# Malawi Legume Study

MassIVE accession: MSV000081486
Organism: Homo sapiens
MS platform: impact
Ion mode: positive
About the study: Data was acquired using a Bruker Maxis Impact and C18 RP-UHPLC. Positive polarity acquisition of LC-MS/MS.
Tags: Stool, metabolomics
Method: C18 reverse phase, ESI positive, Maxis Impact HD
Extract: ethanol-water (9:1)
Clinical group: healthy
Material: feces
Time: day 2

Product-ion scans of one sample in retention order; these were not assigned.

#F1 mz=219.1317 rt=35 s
# mz	norm. int. %
219.1309	100
132.1013	71
173.1272	34
86.0983	31
201.1242	11
175.0822	10
158.0620	8
204.0620	7
195.0431	6
133.1055	6
170.0049	5
197.0282	3
206.0111	3
87.1025	3
177.0455	3
199.0628	3
200.1310	3
127.0481	3
206.1224	3
132.0427	3
207.0055	3
128.9402	2
173.0983	2
214.0379	2
105.0301	2
172.1282	2

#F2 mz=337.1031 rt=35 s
# mz	norm. int. %
337.1033	100
331.2109	9
86.0979	8
297.0858	8
319.0190	7
195.1059	6
207.0210	6
229.1270	6
245.1692	6
291.1094	6
171.1164	6
180.0859	5
218.0703	5
233.0936	5
333.8958	5
275.0968	5
163.1124	5
259.0214	5
202.9867	5
225.1263	4
335.1443	4
155.1198	4
166.0255	4
191.9444	4
335.2046	4
269.0787	4
291.0165	4
210.0096	3
227.0590	3
317.1642	3
282.1578	3

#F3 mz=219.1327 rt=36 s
# mz	norm. int. %
219.1313	100
132.1009	47
173.1255	29
86.0974	19
175.0844	7
202.1250	6
201.1249	4
174.1333	3
87.0590	3
183.0699	3
85.0313	3
162.0469	3
177.0038	3
190.1008	3
144.1045	2
171.0822	2
195.0491	2
160.0910	2
186.0411	2
188.0538	2
134.1051	2
132.0355	2
133.1062	2
186.9938	2
157.1055	2
174.1136	2
192.0541	2
97.0985	2
138.9922	2
88.0400	2
179.1099	2
132.1779	1
205.9661	1

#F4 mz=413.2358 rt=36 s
# mz	norm. int. %
413.2372	100
217.1159	34
300.1561	29
314.1730	28
203.1036	15
169.1287	13
373.0134	9
411.0994	9
285.8383	8
300.3119	8
315.1479	8
215.1491	8
314.1142	8
138.0533	7
215.0633	7
278.0543	7
84.0462	7
284.9284	7
223.0814	6
253.0181	6
293.1310	6
301.1370	6
337.7901	6
359.2533	6
197.1243	6
235.8739	6
349.2148	6
390.9316	6
398.2069	6
145.0914	6
215.0850	6
99.0436	5
273.1430	5
327.1313	5
120.0650	5
204.1043	5

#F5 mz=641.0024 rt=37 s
# mz	norm. int. %
602.0292	100
640.9944	37
597.9479	17
622.0366	17
347.2893	16
497.0095	15
582.0114	15
638.0347	14
290.0868	14
313.9390	14
270.0326	13
341.1776	13
385.9685	13
601.9702	13
394.0860	12
433.4977	12
145.9993	12
484.0049	11
552.9149	11
569.2246	11
571.5278	11
593.2257	11
348.9508	10
422.1743	10
484.5152	10
517.5375	10
571.7390	10
271.9710	10
327.6967	10
393.9507	10
368.0311	10
400.8338	10
511.1618	10
595.7275	10
391.9723	9
411.1080	9

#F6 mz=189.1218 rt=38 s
# mz	norm. int. %
132.1007	100
143.1170	79
86.0979	52
189.1211	52
165.0357	15
184.1289	15
160.9211	12
171.1082	11
133.1022	11
159.9669	10
167.9714	10
120.0763	9
162.0066	9
97.0990	9
151.0245	9
121.9662	8
118.0680	7
84.9607	7
149.0138	6

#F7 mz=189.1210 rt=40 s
# mz	norm. int. %
132.1019	100
189.1208	60
143.1178	55
86.0979	36
144.0836	10
102.9806	6
130.0029	6
155.9885	6
178.1082	6
164.0024	6
175.1213	6
84.9606	6
171.1086	6
86.0632	5
170.9600	5
154.0489	5
143.9969	5
184.0271	4
88.0373	4
115.9795	4

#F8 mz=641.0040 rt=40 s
# mz	norm. int. %
640.9984	100
602.0213	31
516.9940	16
331.1543	15
241.0456	15
519.9916	14
182.0685	14
290.9186	14
536.4578	14
562.0015	13
267.0219	12
457.9228	12
603.0333	12
207.1209	12
260.9772	12
539.9985	12
543.1663	12
559.6451	12
570.5919	12
619.9802	12
177.0236	11
355.1308	11
401.1625	11
126.0562	11
425.9285	11
455.9718	11
519.8970	11
194.0850	10
281.0696	10
457.9657	10
637.9814	10
373.9654	10
464.9969	10
637.0608	10
227.1047	9
248.9841	9

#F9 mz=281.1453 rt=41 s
# mz	norm. int. %
136.0753	100
116.0704	41
279.1294	22
281.1438	16
137.0764	14
119.0510	12
182.0768	9
91.0560	9
197.1481	5
113.0066	5
258.1746	5
141.1265	5
270.1625	4
272.8265	4
276.1270	4
137.0517	4
81.0732	4
114.0917	4
121.0653	4
133.0304	3
263.2275	3
139.1089	3
97.1024	3
140.1066	3
220.0573	3
123.0449	3
263.0819	3
128.0567	3
151.0603	3
196.9867	3
236.1199	3
109.0431	3
248.1136	2
265.1348	2

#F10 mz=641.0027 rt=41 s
# mz	norm. int. %
602.0186	100
641.0084	82
246.9158	22
475.8866	18
540.0053	18
603.0322	17
335.1470	16
311.1316	16
312.9292	15
605.2892	15
250.0793	15
229.9111	14
408.4777	14
298.9809	14
319.9423	14
520.0867	14
520.5925	14
551.1030	14
561.9907	14
267.9264	13
562.0330	13
254.0174	13
205.0398	12
245.9399	12
606.3432	12
126.0553	12
295.9451	12
436.4307	12
516.0715	12
206.9635	11
399.9331	11
595.8951	11
183.9558	11
291.1372	11
379.9139	11
537.9965	11

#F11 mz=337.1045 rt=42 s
# mz	norm. int. %
337.1009	100
192.1012	12
288.9976	9
278.1324	7
204.1016	7
279.1003	6
135.0632	6
296.9796	6
335.0898	6
335.1928	6
123.0867	5
266.0861	5
180.0713	5
164.0381	5
189.0968	5
193.0970	5
126.0499	4
213.8486	4
118.0923	4
168.0275	4
215.1328	4
313.0986	4
191.9921	4
212.1161	4
335.1582	4
193.1942	3
326.0990	3
331.1852	3
187.0712	3
233.0469	3
260.9303	3
292.0286	3

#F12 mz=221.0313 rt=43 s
# mz	norm. int. %
176.1045	100
119.0747	16
158.0952	14
177.1082	11
84.9592	8
102.9764	7
203.0150	7
146.0580	6
132.0866	6
181.0464	5
191.0979	5
159.9697	5
215.1331	4
219.0039	4
176.9849	4
139.9994	4
143.0686	4
198.9577	4
199.0250	4
117.0698	3
175.0274	3
120.0789	3
221.0310	3

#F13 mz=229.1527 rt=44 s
# mz	norm. int. %
86.0979	100
229.1509	87
116.0698	46
117.0751	8
202.9907	7
192.0518	7
116.0062	6
182.8326	6
161.0979	6
196.1146	5
147.1153	5
150.0660	5
143.0281	5
159.9684	4
204.9616	4
206.0519	4
217.0732	4
176.0205	4
193.0593	4
191.9976	4
212.0934	4
135.9468	4
186.9596	4
201.0045	4
182.9714	4
207.0471	4
128.9509	3
112.0475	3
226.7701	3
112.9913	3
145.9344	3
219.0161	3
189.0272	3
117.9342	3
164.1136	3
192.1138	3

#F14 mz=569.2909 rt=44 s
# mz	norm. int. %
569.2900	100
367.1965	20
169.0981	17
199.1066	13
258.0881	12
491.4739	11
203.1045	11
137.1372	9
141.0986	9
266.1363	9
182.9948	9
498.2885	9
311.1034	8
438.0838	8
481.2399	8
494.9525	7
328.9346	7
123.0518	7
408.9977	7
432.8853	7
304.9741	7
325.7431	7
395.0485	6
82.0294	6
332.8607	6
349.1958	6
412.3675	6
504.0073	6
171.1077	6
314.1202	6
499.2473	6
379.0024	5
286.1302	5
401.1943	5
402.8396	5
551.2761	5

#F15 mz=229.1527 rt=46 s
# mz	norm. int. %
116.0701	100
86.0984	89
229.1537	86
204.9617	10
186.9554	10
117.0718	7
182.9950	6
164.9878	6
211.1637	6
140.0712	6
207.0338	5
201.0055	5
121.0615	4
181.9492	4
225.0529	4
127.0122	4
185.0006	4
206.9629	4
183.0668	4
163.1340	4
176.0296	4
179.0372	4
203.0878	4
109.0296	4
189.0056	3
118.9448	3
144.1057	3
161.0388	3
174.9905	3
178.0136	3
203.0221	3
225.8957	3
163.0305	3
178.9821	3
213.1545	3
196.0509	3

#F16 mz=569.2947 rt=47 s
# mz	norm. int. %
569.2951	100
141.1011	24
169.0970	22
350.1855	18
203.0995	16
445.1725	14
266.1503	13
449.8092	13
204.9437	13
498.2565	12
401.2013	12
270.1389	11
229.0567	11
268.1584	11
477.9844	10
472.0429	10
491.6671	10
464.8453	9
552.2901	9
174.0849	9
331.9063	8
349.1954	8
351.0218	8
376.1151	8
473.2544	8
474.7232	8
542.2291	8
261.9471	7
393.2054	7
260.0800	7
405.0091	7
534.2668	7
324.9369	7
367.1602	7
469.1073	7
539.9969	7

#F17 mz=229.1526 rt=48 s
# mz	norm. int. %
229.1511	100
86.0979	70
116.0702	62
181.9471	6
186.9614	5
117.0718	3
204.9690	3
193.1217	3
99.0426	3
114.9750	3
172.0949	3
185.1216	3
203.0546	3
225.0386	3
110.0747	3
162.9576	3
212.1758	3
187.1365	3
187.0592	2
118.0812	2
163.9346	2
116.0416	2
213.1267	2
220.0187	2
134.0075	2
187.9581	2
177.0309	2
169.0216	2
79.0525	2
141.9583	2
204.0089	2
121.0619	2
163.9007	2
182.9912	2
189.0575	2
212.0922	2

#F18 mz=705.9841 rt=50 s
# mz	norm. int. %
644.0145	100
705.9855	43
645.0151	14
602.0374	13
622.0425	11
603.0155	10
645.9933	8
582.0146	7
319.0034	7
89.1089	6
552.1597	6
557.9771	6
703.9975	6
644.0875	6
685.9722	6
255.0094	6
498.0018	6
397.1731	5
639.9871	5
391.8774	5
491.1097	5
500.1142	5
501.8411	5
559.6552	5
454.5406	5
557.0659	5
307.9200	5
605.8951	5
644.1317	5
683.3420	5
278.0946	4
281.0425	4
641.0242	4
660.0117	4
125.9924	4
371.9593	4

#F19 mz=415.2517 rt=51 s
# mz	norm. int. %
217.1162	100
413.2453	38
218.1217	32
197.1358	15
230.1138	13
183.1516	12
211.1466	12
339.1790	12
199.1405	11
314.1641	11
274.9946	8
389.0490	8
395.9786	8
405.0283	8
281.9924	7
321.9659	7
358.1453	7
398.1002	7
169.1257	7
303.1746	7
347.0880	6
367.8607	6
169.1019	6
254.1092	6
139.1193	6
317.1367	6
324.1626	6
338.8815	6
171.1472	5
221.0327	5
396.2231	5
397.1669	5
412.8640	5
196.9360	5
234.9267	5
301.0878	5

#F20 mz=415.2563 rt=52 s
# mz	norm. int. %
217.1179	100
413.2432	15
252.0615	14
315.1745	9
331.2141	9
368.1660	8
371.2204	8
218.1296	8
225.1241	8
236.0174	8
126.0524	8
173.1295	8
357.2230	8
168.0571	7
228.1659	7
330.1341	7
364.1502	7
128.0979	6
169.1294	6
237.0943	6
397.0099	6
198.9188	6
211.1357	6
260.0352	6
360.2513	6
167.0680	5
199.1390	5
260.1638	5
348.0131	5
354.8708	5
266.9767	5
301.1440	5
316.1825	5
305.1328	5
409.0098	5
183.1414	5

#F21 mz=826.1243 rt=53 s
# mz	norm. int. %
622.0291	100
205.0949	38
188.0683	27
623.0363	20
644.0122	12
540.0084	7
455.9874	6
203.0498	6
478.9891	6
246.9157	5
291.9357	5
779.3240	5
622.9461	5
747.0161	4
162.9627	4
393.9636	4
496.0263	4
710.9551	4
275.8038	4
524.4826	4
532.0984	4
437.4186	4
468.5146	4
132.0841	4
374.0300	4
619.0678	4
541.0043	4
146.0570	3
189.0738	3
207.9495	3
230.9213	3
335.9925	3
342.2363	3
377.3002	3
588.7571	3
281.9460	3

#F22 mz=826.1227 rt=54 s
# mz	norm. int. %
622.0300	100
205.0937	22
188.0685	21
623.0269	13
540.0034	11
644.0081	5
189.0760	4
624.0380	4
541.0182	4
414.9980	4
203.0509	3
475.9771	3
621.9230	3
147.0634	3
602.0205	3
227.9233	3
132.0792	3
477.9894	3
413.9789	3
739.1219	3
206.0961	3
242.9270	3
473.0391	3
542.1187	3
470.7853	2
407.7667	2
415.9699	2
559.0222	2
591.9496	2
682.6050	2
733.8892	2
457.7534	2
501.4746	2
536.9755	2
607.1963	2
822.3141	2

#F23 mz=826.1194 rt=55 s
# mz	norm. int. %
622.0269	100
205.0968	34
188.0684	14
623.0319	12
540.0070	8
644.0071	5
206.1058	4
146.0616	3
475.9868	3
393.9742	3
189.0760	2

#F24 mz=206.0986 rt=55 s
# mz	norm. int. %
188.0683	100
146.0589	33
189.0725	14
118.0654	10
144.0799	10
159.0903	10
132.0799	5
170.0588	5
143.0719	4
206.0989	4
142.0642	3
147.0609	3
117.0576	3

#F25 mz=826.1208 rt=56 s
# mz	norm. int. %
622.0294	100
205.0946	37
188.0690	20
623.0319	15
540.0054	7
206.1026	5
203.0488	4
146.0568	4
558.0264	3
624.0355	3
644.0226	3
475.9919	2
189.0735	2

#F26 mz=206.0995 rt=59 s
# mz	norm. int. %
188.0689	100
146.0591	33
189.0719	14
144.0791	11
159.0902	10
118.0647	8
143.0721	6
206.0994	3
170.0590	3
142.0628	3
147.0616	3
132.0797	2
145.0809	2
130.0654	2

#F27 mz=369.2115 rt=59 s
# mz	norm. int. %
201.1209	100
130.0607	54
247.9294	53
176.1037	50
369.2159	50
162.0513	46
149.1317	41
367.2018	40
336.1512	39
340.2218	37
175.1477	35
350.0003	30
119.0877	29
352.1160	29
348.7299	28
348.9705	28
351.3851	26
224.1210	25
338.9401	25
109.1017	23
192.9074	23
237.0514	23
170.0797	22
187.1471	22
204.9711	22
253.1319	22
202.0704	21
287.9211	21
287.9454	21
289.2884	21
333.2184	21
120.9753	21
210.0449	21
272.1582	21
358.0041	21
209.0728	20

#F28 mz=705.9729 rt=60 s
# mz	norm. int. %
644.0117	100
705.9820	46
645.0124	34
602.0332	24
274.9320	12
254.9253	9
321.9508	9
248.9817	9
509.1476	8
204.0842	8
456.9570	7
643.0141	7
686.0222	7
125.9910	7
247.9167	7
385.9792	7
83.0243	7
259.2810	7
331.9586	7
382.9913	7
407.9925	7
583.0228	7
475.4723	6
477.9883	6
556.9764	6
640.5576	6
247.0405	6
485.2934	6
189.9595	6
198.9879	6
241.0854	6
247.9390	6
269.9364	6
329.9529	6
637.9847	6
291.9422	6

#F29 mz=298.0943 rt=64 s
# mz	norm. int. %
136.0605	100
221.2216	14
298.0969	12
164.0061	11
250.9393	11
274.9781	9
245.2277	8
216.0253	7
266.9339	7
119.0341	7
230.9335	7
203.0288	6
274.8922	6
286.8626	6
203.9407	6
247.0817	6
111.0912	6
265.0893	6
275.2346	6
279.2374	6
163.0453	5
86.1007	5
137.0620	5
171.1201	5
248.9258	5
283.2330	5
133.0927	5
194.9482	5
257.2487	4
258.9991	4
161.1301	4
269.0948	4
110.0697	4
246.2288	4

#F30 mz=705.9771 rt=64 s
# mz	norm. int. %
705.9836	100
644.0129	74
602.0259	50
645.0139	31
603.0260	15
685.9796	9
395.2401	9
456.9951	9
518.0082	9
282.2669	8
610.4691	8
622.0239	8
550.4256	7
416.9526	7
522.2457	7
576.7536	7
648.8682	7
362.7991	7
319.9410	7
394.0227	6
533.2027	6
578.8839	6
635.9861	6
677.9866	6
352.0211	6
639.1089	6
423.9216	6
484.9715	6
640.7784	6
646.0148	6
267.9352	6
486.0784	6
541.8297	6
561.9972	6
571.1423	6
225.0227	5

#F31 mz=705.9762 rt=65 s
# mz	norm. int. %
644.0078	100
705.9814	45
645.0145	33
602.0245	15
658.0242	10
603.0210	9
643.9210	9
394.9395	8
549.0548	8
609.2371	8
619.9170	8
318.0511	8
569.5856	7
641.5219	7
429.3992	7
353.9571	6
644.9462	6
703.9904	6
659.4512	6
207.0694	6
389.8755	6
444.4411	6
497.7985	6
695.7134	6
436.8963	5
491.9411	5
601.8824	5
685.9803	5
246.9136	5
312.9875	5
393.9655	5
437.9755	5
475.9883	5
493.9331	5
526.8504	5
644.7685	5

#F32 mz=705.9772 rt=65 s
# mz	norm. int. %
644.0117	100
602.0242	25
645.0150	23
622.0256	14
645.9077	9
509.9753	8
603.0126	8
360.1654	7
301.0681	7
331.9516	7
582.0224	7
147.0079	7
395.1744	6
375.0943	6
685.9693	6
519.9966	6
601.9075	5
143.0011	5
269.9719	5
616.4861	5
337.1114	5
473.9807	5
533.5745	5
88.1141	4
540.0076	4
501.0210	4
554.4855	4
637.3586	4
641.5244	4
245.9319	4
513.0644	4
553.9465	4
637.9969	4
646.0103	4
294.9428	3
599.8987	3

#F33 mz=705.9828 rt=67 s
# mz	norm. int. %
644.0134	100
705.9882	57
602.0190	21
645.0237	14
176.0388	12
678.0299	11
535.0865	11
415.9828	10
423.8564	10
641.0106	10
85.0787	10
186.9609	10
216.1007	9
242.9307	9
415.8528	9
484.8966	9
646.0135	9
249.8911	9
336.9494	9
541.9965	9
306.9354	8
319.0240	8
332.9321	8
593.5265	8
628.6559	8
207.9424	8
209.9669	8
489.7672	8
504.5510	8
435.9587	7
477.0209	7
623.0255	7
248.9771	7
331.0222	7
351.9553	7
424.7605	7

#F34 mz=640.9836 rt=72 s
# mz	norm. int. %
602.0319	100
603.0212	33
561.9987	19
275.9142	18
347.3671	17
215.8995	16
542.0015	16
459.9935	15
475.9976	15
622.0345	15
341.9926	14
415.9876	13
522.9987	13
540.0062	13
183.9591	12
265.9432	12
435.0834	12
457.1981	12
518.0045	12
287.9467	12
490.4994	11
522.8490	11
439.1188	11
455.9025	11
637.9656	11
294.9505	10
371.9371	10
637.9146	10
227.9879	10
308.9709	10
577.9656	10
583.0118	9
597.9450	9
637.3499	9
262.8827	9
329.9628	9

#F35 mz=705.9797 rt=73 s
# mz	norm. int. %
644.0088	100
705.9765	40
602.0180	17
622.0217	13
645.0158	12
518.0152	9
474.8720	7
582.0121	7
603.0336	7
643.9209	6
685.9789	5
641.0128	5
151.1926	5
418.7398	5
444.2120	5
646.4459	5
615.9122	5
667.1682	5
432.9075	4
657.9915	4
659.9119	4
394.1548	4
249.9893	4
498.8698	4
563.0027	4
631.0880	4
650.0001	4
357.0904	4
592.9973	4
595.9207	4
665.5218	4
538.7607	4
620.0791	4
641.9535	4
703.9849	4
583.0215	3

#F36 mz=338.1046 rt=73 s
# mz	norm. int. %
338.1060	100
331.2127	37
125.0634	29
120.1132	29
302.3439	27
191.0162	25
257.9193	25
225.1670	21
294.1848	20
271.1378	19
299.8849	19
313.1747	19
241.2141	19
268.9402	19
304.8714	19
323.9918	18
333.2162	18
214.0234	16
268.9853	16
323.1343	16
217.0736	15
170.0565	12

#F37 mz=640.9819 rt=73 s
# mz	norm. int. %
602.0163	100
603.0247	53
498.2528	26
622.0320	24
266.9220	18
583.0179	14
582.0173	14
617.9696	12
244.9363	11
248.9877	11
618.0808	11
555.9470	11
563.0137	11
540.0056	10
517.4124	9
619.9600	9
288.9279	9
338.0143	9
413.9819	9
560.1973	9
604.0511	9
180.9010	9
209.9724	9
294.0085	9
380.9191	9
542.0218	9
608.0705	9
253.9637	8
287.9407	8
384.9936	8
410.9359	8

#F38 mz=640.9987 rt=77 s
# mz	norm. int. %
602.0189	100
641.0031	99
455.9763	23
371.9673	19
603.0312	17
622.0217	15
328.1566	14
208.9681	13
415.0528	12
619.9631	12
426.6996	11
566.8676	11
551.8413	11
225.9633	10
391.9743	10
460.9759	10
542.0004	10
584.0651	10
593.3060	10
579.5997	9
250.9636	9
332.0738	9
247.9206	9
345.2686	9
478.0075	9
287.9449	8
368.9402	8
373.2385	8
538.9200	8
435.9806	8
608.0007	8
341.8740	7
637.9813	7
157.1256	7
615.9578	7

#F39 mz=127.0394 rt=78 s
# mz	norm. int. %
127.0393	100
84.9603	86
112.0019	15
115.9700	10
120.9777	9
99.0025	7
102.9729	6

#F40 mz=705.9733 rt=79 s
# mz	norm. int. %
644.0168	100
622.0300	20
602.0215	16
645.0228	10
582.0396	8
650.0019	8
252.8862	7
637.9786	7
530.0349	6
506.5621	6
256.0812	6
370.9572	6
407.0198	6
516.9487	5
521.7848	5
228.9674	5
643.0026	5
646.0079	5
268.9717	5
394.9614	5
697.9865	5
393.9745	5
475.9993	5
635.2505	5
656.9814	5
657.9598	5
269.9327	4
364.4489	4
476.9681	4
535.7591	4
558.0036	4
605.0372	4
524.9523	4
606.7021	4
668.8731	4
331.9556	4
